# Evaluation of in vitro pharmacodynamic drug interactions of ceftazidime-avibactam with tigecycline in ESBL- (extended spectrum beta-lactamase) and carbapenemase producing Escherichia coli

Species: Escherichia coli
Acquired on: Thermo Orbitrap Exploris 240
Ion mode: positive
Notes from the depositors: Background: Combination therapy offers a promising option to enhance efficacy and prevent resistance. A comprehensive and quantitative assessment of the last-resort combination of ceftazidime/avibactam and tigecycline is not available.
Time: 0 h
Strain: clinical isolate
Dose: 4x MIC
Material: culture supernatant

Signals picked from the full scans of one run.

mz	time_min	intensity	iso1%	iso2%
199.180	2.46	2.1e6	-	-
618.349	2.46	7.5e5	39	-
525.375	2.46	6.6e5	-	-
659.433	2.46	6.3e5	38	-
246.183	2.48	4.6e6	-	-
376.223	2.48	3.3e6	22	-
86.095	2.48	2.3e6	-	-
489.364	2.48	2.1e6	-	-
305.149	2.48	1.5e6	-	-
358.208	2.48	1.5e6	-	-
61.297	2.48	1.2e6	-	-
323.139	2.48	8.7e5	-	-
562.380	2.48	6.5e5	-	-
397.244	2.48	6.5e5	-	-
551.290	2.48	5.9e5	-	-
537.375	2.49	1.2e6	31	-
576.396	2.49	1.2e6	-	-
187.144	2.49	6.0e5	-	-
267.168	2.49	5.8e5	-	-
245.133	2.51	1.3e6	-	-
228.418	2.51	8.1e5	-	-
590.354	2.51	7.5e5	54	-
245.175	2.53	1.8e6	-	-
574.417	2.53	1.6e6	36	-
558.385	2.53	1.6e6	-	-
245.199	2.53	1.2e6	-	-
360.194	2.53	9.1e5	-	-
89.042	2.53	9.1e5	-	-
658.457	2.53	7.9e5	-	-
70.065	2.54	2.6e6	-	-
392.193	2.54	1.7e6	-	-
477.247	2.54	6.3e5	-	-
118.122	2.56	1.8e6	-	-
461.273	2.56	1.2e6	-	-
580.382	2.56	9.1e5	38	-
445.302	2.56	6.5e5	-	-
72.081	2.57	3.2e6	-	-
227.139	2.57	3.1e6	17	-
851.558	2.57	6.2e5	-	-
268.129	2.59	3.2e6	12	-
199.144	2.59	2.6e6	-	-
328.209	2.59	9.5e5	-	-
87.100	2.59	8.8e5	-	-
258.144	2.59	8.2e5	-	-
252.147	2.60	3.1e6	-	-
253.157	2.60	1.3e6	-	-
245.237	2.60	1.1e6	-	-
94.065	2.60	9.2e5	-	-
228.417	2.60	8.6e5	-	-
740.491	2.62	2.1e6	49	-
287.160	2.62	2.0e6	-	-
566.366	2.62	1.1e6	-	-
468.245	2.62	8.1e5	-	-
251.095	2.62	5.9e5	-	-
132.102	2.63	5.2e6	-	-
578.365	2.63	3.5e6	-	-
228.171	2.63	1.6e6	17	-
306.108	2.63	1.3e6	-	-
715.422	2.63	1.2e6	38	-
366.179	2.65	8.0e5	-	-
259.111	2.65	7.9e5	-	-
498.328	2.65	7.4e5	-	-
570.349	2.65	7.1e5	-	-
251.157	2.66	1.7e6	-	-
385.281	2.66	1.1e6	35	-
245.201	2.66	6.5e5	-	-
329.220	2.68	2.0e6	-	-
251.142	2.68	1.8e6	-	-
183.113	2.68	1.6e6	-	-
328.233	2.68	1.6e6	-	-
120.081	2.68	1.0e6	-	-
229.147	2.68	8.7e5	-	-
70.064	2.69	2.4e6	-	-
457.229	2.69	2.3e6	20	-
405.165	2.69	2.1e6	23	-
613.343	2.69	1.0e6	-	-
87.100	2.69	6.6e5	-	-
229.118	2.71	6.2e6	9	-
643.438	2.71	3.0e6	38	-
293.113	2.71	2.4e6	25	-
766.506	2.71	2.3e6	54	-
300.155	2.71	1.9e6	13	-
251.159	2.71	1.9e6	-	-
579.369	2.71	1.2e6	-	-
557.373	2.71	7.8e5	-	-
169.133	2.71	7.4e5	-	-
627.370	2.71	6.7e5	-	-
530.318	2.72	6.2e5	-	-
120.081	2.74	1.1e6	-	-
231.162	2.76	1.4e6	-	-
521.223	2.76	1.0e6	22	-
229.147	2.76	9.8e5	-	-
619.308	2.76	9.3e5	49	-
653.386	2.76	9.2e5	31	-
403.153	2.77	1.2e6	-	-
254.117	2.77	1.1e6	18	-
696.380	2.77	1.1e6	39	-
539.318	2.77	9.7e5	-	-
279.159	2.77	9.3e5	-	-
328.239	2.77	6.5e5	-	-
